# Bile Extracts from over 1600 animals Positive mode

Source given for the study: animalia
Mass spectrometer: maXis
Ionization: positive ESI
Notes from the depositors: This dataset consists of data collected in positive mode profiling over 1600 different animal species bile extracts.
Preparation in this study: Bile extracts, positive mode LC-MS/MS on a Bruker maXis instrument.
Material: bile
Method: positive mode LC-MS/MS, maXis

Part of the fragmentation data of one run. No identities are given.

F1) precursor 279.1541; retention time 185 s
95.0864 30
103.0539 47
110.0075 34
117.0346 86
124.0920 35
145.0286 182
149.0235 999
150.0264 85
150.0598 44
167.0348 66
177.0202 36
177.0546 119
178.0585 33
189.0733 32

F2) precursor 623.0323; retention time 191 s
269.9390 47
287.9500 51
289.9468 83
331.9550 131
351.9609 88
353.9569 57
393.9692 203
413.9778 138
415.9727 151
455.9865 187
457.9857 74
475.9924 239
477.9902 388
478.9838 53
540.0042 992
541.0101 128
558.0153 312
623.0322 999

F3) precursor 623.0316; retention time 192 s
289.9409 70
290.9282 59
331.9537 133
351.9589 99
353.9587 66
373.9631 69
393.9708 229
413.9799 152
415.9710 143
455.9853 238
457.9813 68
475.9936 219
477.9899 391
478.9859 62
540.0054 999
541.0087 107
558.0189 365
623.0328 921

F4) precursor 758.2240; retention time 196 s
167.0536 607
225.0432 432
226.0423 175
239.0915 659
281.0544 199
295.1026 145
299.0596 999
300.0620 434
355.0681 366
356.0725 210
359.0323 736
360.0284 274
361.0216 147
415.0325 318
416.0381 172
429.0717 206
429.0913 189
503.1165 168

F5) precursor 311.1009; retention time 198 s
184.0773 31
239.0487 31
257.0734 84
259.0622 110
264.0469 81
279.0738 999
280.0757 177
311.0979 215

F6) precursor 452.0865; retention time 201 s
111.0821 128
139.0741 226
141.0147 92
151.0771 96
155.1113 96
184.0774 169
185.0450 80
187.0828 81
203.1473 173
221.1531 91
255.1152 78
271.0370 119
271.0555 169
293.0429 999
309.0038 75
345.0276 215
363.0362 434
414.2817 90

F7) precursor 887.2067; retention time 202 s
104.1050 51
185.0436 83
271.0289 73
271.0532 163
279.1570 49
293.0467 139
316.1914 65
454.9885 121
455.0964 999
456.0957 250
507.9933 53
572.1469 51
612.0451 47
649.6891 52

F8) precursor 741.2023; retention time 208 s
149.0496 105
167.0546 571
168.0558 78
225.0424 169
239.0966 335
285.0136 112
299.0646 999
300.0621 144
301.0534 143
344.9650 134
345.9832 77
355.0708 133
356.0680 114
359.0170 333
360.0264 96
361.0256 84
415.0409 135
429.0978 90

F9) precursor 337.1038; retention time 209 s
105.0652 80
110.0612 51
119.0720 51
121.1060 48
149.0000 53
199.0705 75
199.1498 48
200.0737 86
229.0948 54
246.1004 50
248.9847 127
255.0638 999
256.0429 59
256.0674 171
257.0636 77
279.0519 61
303.1417 55
335.1896 54

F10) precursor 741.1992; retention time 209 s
167.0574 350
168.0543 115
225.0441 194
239.0931 307
240.0910 124
281.0474 107
285.0033 155
298.9899 149
299.0621 999
300.0619 170
301.0439 100
344.9725 143
355.0735 213
359.0211 366
360.0221 133
361.0319 128
415.0246 184
415.0488 267

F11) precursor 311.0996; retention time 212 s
110.0722 33
197.0745 40
239.0640 56
257.0799 36
259.0559 57
264.0540 91
279.0124 57
279.0744 999
280.0736 186
309.1670 35
311.1028 189

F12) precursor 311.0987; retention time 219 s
107.0809 38
149.0183 49
152.0473 32
184.0818 34
210.0751 44
257.0745 57
259.0509 36
264.0448 135
265.0526 47
279.0111 40
279.0724 999
280.0759 175
281.0781 34
291.0988 51
311.0954 276

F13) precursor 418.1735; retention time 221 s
104.1107 111
137.0484 60
146.9808 116
184.0270 35
184.0734 999
185.0721 33
221.0501 56
235.1095 74
300.9656 31
321.1376 113
416.2545 30
418.1723 31

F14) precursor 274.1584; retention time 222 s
97.0682 39
104.1077 330
124.9983 180
136.0788 54
166.0531 61
179.1294 155
184.0718 999
185.0694 75
185.0981 47
186.0765 61
192.1373 75
199.1090 42
220.1636 113
230.0456 37
251.1219 53
262.2188 128
263.2101 71
272.2053 57

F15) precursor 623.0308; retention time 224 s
289.9431 47
329.9603 44
331.9542 110
351.9606 64
373.9688 42
393.9703 191
413.9791 127
415.9712 129
455.9878 178
457.9828 68
475.9945 202
477.9897 330
478.9830 46
540.0068 953
541.0084 110
558.0172 315
559.0228 45
623.0329 999

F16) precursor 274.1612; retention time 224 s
98.9884 142
104.1097 762
105.1151 223
116.9944 142
125.0013 185
131.0945 171
133.1087 140
135.0792 210
145.0964 167
159.1084 140
160.1243 216
165.0980 148
178.1218 164
179.1263 289
184.0760 999
195.1009 146
220.1704 335
262.2173 391

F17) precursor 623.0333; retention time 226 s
289.9453 76
290.9267 64
331.9538 130
351.9597 92
353.9559 51
373.9661 53
393.9705 286
413.9763 143
415.9746 161
455.9884 240
457.9832 99
475.9950 222
477.9890 412
478.9869 62
540.0057 999
541.0120 118
558.0165 412
623.0323 982

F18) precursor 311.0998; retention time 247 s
95.0888 36
137.0981 31
157.0953 44
169.1078 40
173.0963 41
239.0647 45
257.0603 34
259.0654 39
264.0542 50
278.9876 34
279.0743 999
280.0753 162
311.0983 164

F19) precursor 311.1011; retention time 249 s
131.0909 55
138.1288 47
157.1083 40
193.0935 52
213.1642 145
237.1604 44
250.1819 52
253.1417 47
259.0676 52
264.0617 90
264.2400 58
273.1776 45
279.0710 999
280.0743 180
292.1971 94
292.2319 329
293.2265 91
311.1008 300

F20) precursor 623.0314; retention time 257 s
269.9366 38
289.9423 58
290.9284 37
331.9536 106
351.9592 61
393.9696 211
413.9755 138
415.9725 149
455.9871 159
457.9833 66
475.9934 218
477.9917 390
478.9823 48
540.0059 947
541.0090 125
558.0167 328
559.0194 41
623.0316 999

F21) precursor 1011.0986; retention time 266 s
464.2828 999
465.2860 283
466.2813 100
482.2907 400
483.2976 107
484.2942 40
486.2722 35
500.3008 165
501.3065 44
504.2744 94
522.2849 874
523.2908 248
524.2850 77
999.6097 97
1000.6082 52

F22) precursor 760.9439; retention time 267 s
148.0040 31
184.0748 41
339.2676 32
464.2821 999
465.2868 326
466.2830 99
482.2945 107
483.2950 48
486.2645 247
487.2624 69
504.2741 227
505.2770 75
522.2864 553
523.2904 208
524.2867 68

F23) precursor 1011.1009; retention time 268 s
464.2814 999
465.2857 334
466.2827 86
482.2929 419
483.2963 116
484.2949 45
500.3043 170
501.3061 50
504.2785 81
522.2858 862
523.2871 275
524.2865 85
999.6069 80
1000.5989 55

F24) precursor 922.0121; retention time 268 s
135.1152 9
201.1615 10
215.1717 10
216.1814 10
339.2617 21
382.2114 9
464.1655 10
464.1996 19
464.2830 285
465.2850 68
466.2448 9
466.2903 22
482.2933 28
677.9640 13
789.9978 30
922.0142 999

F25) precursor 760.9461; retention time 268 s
148.0028 32
184.0734 44
339.2669 37
464.1777 34
464.2812 999
465.2856 308
466.2853 107
482.2885 137
483.2989 51
486.2647 227
487.2686 88
504.2750 260
505.2798 84
522.2839 584
523.2860 189
524.2859 49

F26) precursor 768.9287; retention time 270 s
201.1666 37
208.0652 31
215.1814 31
339.2708 83
464.2817 999
465.2849 317
466.2802 87
482.2873 54
483.2992 30
486.2579 46
502.2089 54
504.2670 46
522.2826 160
523.2905 43

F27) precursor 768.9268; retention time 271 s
208.0625 37
339.2699 59
464.2820 999
465.2302 39
465.2842 284
466.2787 85
482.3007 54
483.2992 38
486.2589 38
502.2363 70
504.2755 53
522.2862 151
523.2885 38

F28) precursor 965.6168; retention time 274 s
319.2464 46
337.2524 171
338.2576 40
412.2824 999
413.2863 290
414.2906 45
430.2919 558
431.2982 152
432.2991 34
448.3013 178
449.3062 35
464.2823 339
465.2815 112
466.3171 177
467.3066 49
482.2843 33

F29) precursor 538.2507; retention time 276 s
148.0096 20
184.0715 17
213.1414 13
243.1674 19
340.2751 19
376.1922 14
502.0940 18
502.2016 50
502.2371 89
503.2263 30
506.2201 13
520.1105 23
520.1682 29
520.2345 244
521.2343 61
522.2485 50
536.3392 14
538.2493 999

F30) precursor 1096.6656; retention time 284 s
421.3367 40
422.3247 34
464.1777 52
464.2813 999
465.2844 317
466.2855 57
482.2929 146
483.2939 40
500.3115 40
522.2863 70
544.2619 33
651.3625 35

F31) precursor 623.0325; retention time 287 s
287.9521 56
289.9414 82
331.9533 119
333.9501 55
351.9599 94
393.9684 231
413.9768 139
415.9716 149
455.9889 239
457.9821 76
475.9930 248
477.9889 384
478.9880 54
540.0043 999
541.0063 138
558.0170 351
559.0264 57
623.0347 944

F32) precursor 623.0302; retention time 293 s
289.9423 68
331.9515 110
351.9604 95
393.9684 227
395.9639 68
413.9763 152
415.9717 148
445.3299 161
446.3299 62
455.9866 206
457.9854 67
475.9941 224
477.9897 379
540.0059 938
541.0067 108
558.0168 359
621.3655 78
623.0322 999

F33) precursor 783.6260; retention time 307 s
125.0042 48
137.0616 73
163.0724 51
184.0745 999
189.1608 52
329.2064 93
333.1931 89
355.2669 111
356.2874 146
359.2343 48
397.1620 305
398.1657 69
414.2967 46
415.3062 50
464.2857 71
465.2330 50
472.3040 84
605.3942 73

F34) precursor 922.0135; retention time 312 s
109.1043 30
184.0661 56
301.1461 40
365.3229 94
383.2681 38
383.3292 259
384.3302 83
399.3080 31
464.2917 51
473.3092 41
500.3339 137
501.3383 85
502.3231 34
544.2720 38
577.3879 45
635.3789 35
677.9702 32
922.0175 999

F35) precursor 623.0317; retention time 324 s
269.9422 65
289.9435 97
331.9526 121
351.9614 89
373.9597 47
393.9732 252
395.9648 54
413.9767 193
415.9704 163
455.9863 178
457.9811 63
475.9937 238
477.9882 438
478.9826 52
540.0087 941
541.0070 160
558.0179 331
623.0322 999

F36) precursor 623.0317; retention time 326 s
204.9729 51
269.9357 55
289.9440 59
290.9286 66
291.9384 72
331.9520 161
351.9538 79
393.9702 250
413.9763 155
415.9679 126
455.9854 158
475.9904 205
477.9873 387
478.9837 49
540.0049 999
541.0092 136
558.0141 362
623.0301 920

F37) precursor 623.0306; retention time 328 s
245.9349 62
287.9450 53
289.9414 60
331.9522 144
351.9632 99
353.9544 67
393.9710 238
413.9753 167
415.9702 146
455.9901 244
457.9760 68
475.9932 196
477.9873 398
478.9819 59
540.0066 999
541.0096 131
558.0186 328
623.0298 859

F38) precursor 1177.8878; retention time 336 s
339.2676 31
357.2769 999
358.2803 260
359.2836 35
375.2875 121
376.2908 31

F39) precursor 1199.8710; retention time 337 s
104.1033 32
184.0653 52
415.2801 999
416.2797 249
417.2913 42
433.2866 194
434.2973 81
516.3091 31
557.3407 47
633.3307 37
780.5447 50
781.5561 43
804.5491 36
808.5880 50
809.5813 36

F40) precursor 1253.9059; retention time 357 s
104.1076 145
184.0735 999
185.0744 50
496.2602 52
496.3390 602
497.3411 115
518.3238 113
519.3212 52
544.3395 37
546.3555 34
568.3314 64
758.4440 34
758.5662 290
759.5780 170
760.5685 36
780.5390 37
1253.8916 86

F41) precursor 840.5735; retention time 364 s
104.1078 355
146.9808 43
184.0714 82
483.2453 31
485.2633 875
486.2664 210
487.2790 44
542.3190 46
544.3362 999
545.3373 258
546.3475 66

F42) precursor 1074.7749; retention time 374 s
146.9815 178
184.0735 52
496.3361 35
575.4971 38
597.4849 194
598.4861 79
719.4667 32
721.4769 337
722.4856 125
723.4738 30
778.5346 71
779.5359 39
780.5518 999
781.5549 481
782.5560 117

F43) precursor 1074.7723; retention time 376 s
146.9829 265
184.0710 74
575.5009 67
597.4832 207
598.4866 85
599.4902 31
719.4485 41
721.4749 368
722.4832 130
754.5106 30
778.5328 111
779.5406 57
780.5507 999
781.5565 512
782.5635 151

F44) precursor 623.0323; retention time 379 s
184.0734 454
287.9517 74
289.9425 86
331.9498 138
351.9662 103
353.9572 80
393.9686 186
413.9750 173
415.9760 106
455.9865 220
475.9896 237
477.9943 375
478.9813 65
540.0078 999
541.0060 121
558.0137 369
559.0098 59
623.0357 936

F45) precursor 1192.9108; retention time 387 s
184.0733 999
185.0766 56
756.5507 47
758.5676 625
759.5708 306
760.5726 80

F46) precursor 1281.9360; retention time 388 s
104.1070 64
184.0738 999
185.0777 43
506.3601 39
524.3675 740
525.3749 175
526.3683 43
546.3508 65
547.3306 31
756.5502 40
758.5679 559
759.5721 279
760.5766 70
780.5580 79
781.5687 37
1281.9332 217

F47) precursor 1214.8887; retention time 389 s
184.0738 321
351.3027 55
369.3138 812
370.3180 208
387.3229 101
464.2800 81
546.3531 45
597.4742 53
721.4782 161
722.4848 79
778.5234 62
779.5538 42
780.5493 999
781.5522 412
782.5598 182
783.5643 38
808.5816 75
809.5875 43

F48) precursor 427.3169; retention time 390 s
113.1044 24
125.0054 23
133.0993 18
136.1192 18
147.1175 36
159.1216 18
161.1269 32
173.1235 17
184.0775 94
215.1873 23
257.2192 29
266.1680 18
287.2224 29
337.2082 33
369.3112 79
370.3188 27
371.3286 32
427.3161 999

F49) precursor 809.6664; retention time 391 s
113.0981 34
175.1514 31
184.0738 999
185.0749 63
201.1661 33
203.1805 32
215.1824 44
351.3005 86
369.3140 640
370.3153 163

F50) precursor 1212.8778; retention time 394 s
146.9813 34
184.0729 107
597.4828 56
721.4825 104
722.4835 46
778.5377 68
779.5217 37
780.5503 999
781.5547 469
782.5583 146
783.5698 33

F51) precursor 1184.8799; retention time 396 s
146.9828 67
184.0729 155
597.4809 75
598.4958 42
721.4752 211
722.4722 71
754.5284 63
755.5374 32
758.5668 37
778.5307 69
779.5330 42
780.5485 999
781.5580 485
782.5607 122
783.5724 32

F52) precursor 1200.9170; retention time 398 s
146.9808 36
184.0727 39
597.4825 47
721.4773 126
722.4788 54
778.5352 63
779.5400 30
780.5504 999
781.5560 445
782.5588 118

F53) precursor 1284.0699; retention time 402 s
184.0757 118
441.3341 41
443.3492 999
444.3491 273
445.3533 44
461.3567 82
524.3595 31
758.5543 63
780.5507 39

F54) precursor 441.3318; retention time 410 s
95.0886 15
107.0871 16
125.0026 19
135.1167 28
161.1268 27
163.0237 15
184.0724 93
185.0821 23
187.0366 17
199.1478 15
215.1635 17
255.2241 14
288.2770 17
326.2500 16
337.1905 34
342.3072 20
439.3174 123
441.3337 999

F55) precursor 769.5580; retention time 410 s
146.9814 71
184.0732 999
185.0773 55
597.4801 62
721.4790 62
722.4755 31
758.5639 107
759.5713 56

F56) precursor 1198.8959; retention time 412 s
146.9827 55
184.0723 47
597.4896 67
721.4746 174
722.4827 84
778.5373 61
779.5431 30
780.5502 999
781.5540 464
782.5577 125

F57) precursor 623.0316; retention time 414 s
184.0717 238
247.9377 67
289.9366 78
290.9242 88
331.9514 153
351.9633 79
393.9691 240
413.9754 180
415.9713 209
455.9836 198
457.9872 75
475.9844 186
477.9893 309
478.9989 59
540.0048 999
541.0024 113
558.0164 325
623.0349 721

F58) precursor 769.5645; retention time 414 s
146.9808 78
184.0734 999
185.0771 59
597.4858 59
721.4788 50
758.5672 114
759.5652 50

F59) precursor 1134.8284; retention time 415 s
146.9818 251
184.0741 414
185.0758 65
575.4745 61
575.5030 78
597.4359 65
597.4872 162
598.4821 63
721.4036 57
721.4822 360
722.4893 152
727.5635 56
754.5101 64
758.5656 87
780.4227 76
780.5521 999
781.5519 464
782.5538 166

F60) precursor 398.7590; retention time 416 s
125.0032 113
163.0100 134
184.0727 211
199.0719 78
201.1642 53
215.1855 60
216.9787 52
319.1960 125
320.2043 62
331.2156 124
332.2200 50
337.2042 999
338.2103 212
339.2199 107
355.2057 118
356.2190 44
357.2843 50
360.2177 46

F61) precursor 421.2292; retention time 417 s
135.1143 99
136.9960 95
141.0840 110
146.1101 85
146.9823 999
177.1287 69
184.0724 228
189.1722 75
203.0448 162
221.0526 540
227.1429 72
229.1939 69
321.1353 534
323.1515 75
337.1959 98
369.1684 69
369.2132 109
421.2287 834

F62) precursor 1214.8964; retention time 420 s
146.9816 72
184.0721 89
597.4889 53
721.4745 226
722.4758 61
778.5378 50
780.3476 49
780.5521 999
781.4211 46
781.5551 434
782.4878 54
782.5620 137
783.5105 36
783.5667 39
804.5510 181
805.5488 73
806.5754 34

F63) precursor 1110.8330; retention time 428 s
146.9826 105
575.5028 34
597.4839 139
598.4868 59
721.4764 273
722.4810 125
780.5507 999
781.5549 444
782.5573 123

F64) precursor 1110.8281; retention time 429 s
146.9821 131
575.5039 35
597.4850 153
598.4846 60
721.4778 294
722.4843 115
780.5500 999
781.5543 462
782.5579 134

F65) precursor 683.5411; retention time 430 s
104.1060 41
124.9994 35
184.0771 449
185.0529 42
234.1171 33
239.0752 40
253.1971 42
264.2683 34
317.2095 36
341.2988 48
351.1837 33
351.2321 59
352.2254 33
353.2103 129
353.2664 999
354.2657 217
373.2122 34
546.2744 39

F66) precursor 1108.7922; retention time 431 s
146.9815 114
184.0735 34
575.5018 74
597.4802 143
598.4910 54
721.4769 296
722.4849 127
778.5414 34
780.5507 999
781.5538 448
782.5607 108

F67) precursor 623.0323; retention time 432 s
184.0732 735
287.9394 87
289.9456 117
291.9342 67
331.9510 171
333.9486 76
351.9614 135
393.9702 271
413.9779 120
415.9668 147
455.9825 235
475.9977 198
477.9841 360
539.8993 87
540.0074 991
541.0085 188
558.0123 324
623.0336 999

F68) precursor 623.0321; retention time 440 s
184.0762 84
269.9373 87
289.9463 93
291.9373 112
331.9482 143
333.9525 79
351.9538 114
391.9715 75
393.9701 299
413.9748 172
415.9677 205
455.9892 196
475.9925 323
477.9869 524
540.0035 999
541.0031 219
558.0184 360
623.0346 974

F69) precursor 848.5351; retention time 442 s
146.9826 613
164.9801 39
184.0738 999
185.0738 58
575.4999 171
576.5081 80
597.4002 78
597.4862 466
598.4925 201
599.4932 51
721.4848 393
722.4044 59
722.4847 166
780.3449 50
780.5565 733
781.5574 327
782.5606 83
848.5311 38

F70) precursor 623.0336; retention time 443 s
184.0725 148
269.9384 94
289.9481 85
331.9546 198
351.9576 118
393.9744 197
413.9724 153
415.9779 145
455.9900 226
457.9866 103
475.9874 209
477.9896 413
478.9846 105
539.9271 142
540.0060 936
541.0176 201
558.0226 316
623.0340 999

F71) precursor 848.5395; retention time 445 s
146.9795 484
184.0738 999
185.0726 62
502.3157 66
575.4561 106
575.4949 150
576.4965 98
597.4016 96
597.4876 361
598.4848 190
599.4969 68
721.3773 53
721.4807 587
722.4772 195
723.4741 85
780.5485 971
781.5443 326
782.5698 132

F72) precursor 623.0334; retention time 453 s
168.0039 66
184.0722 170
289.9408 101
329.9594 64
331.9579 62
333.9585 60
351.9651 64
393.9706 169
413.9772 107
415.9651 154
455.9861 139
457.9812 63
475.9897 210
477.9915 379
540.0059 999
541.0163 84
558.0192 337
623.0309 950

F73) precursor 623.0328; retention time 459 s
269.9391 116
287.9460 83
289.9469 96
290.9275 100
331.9632 141
351.9591 160
393.9661 247
413.9769 195
415.9607 160
455.9743 157
457.9855 98
475.9899 291
477.9894 448
478.9895 86
540.0052 999
541.0017 119
558.0126 339
623.0273 956

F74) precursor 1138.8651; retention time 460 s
146.9822 74
184.0735 49
597.4853 104
598.4890 39
721.4791 237
722.4850 98
780.5518 999
781.5565 466
782.5602 117
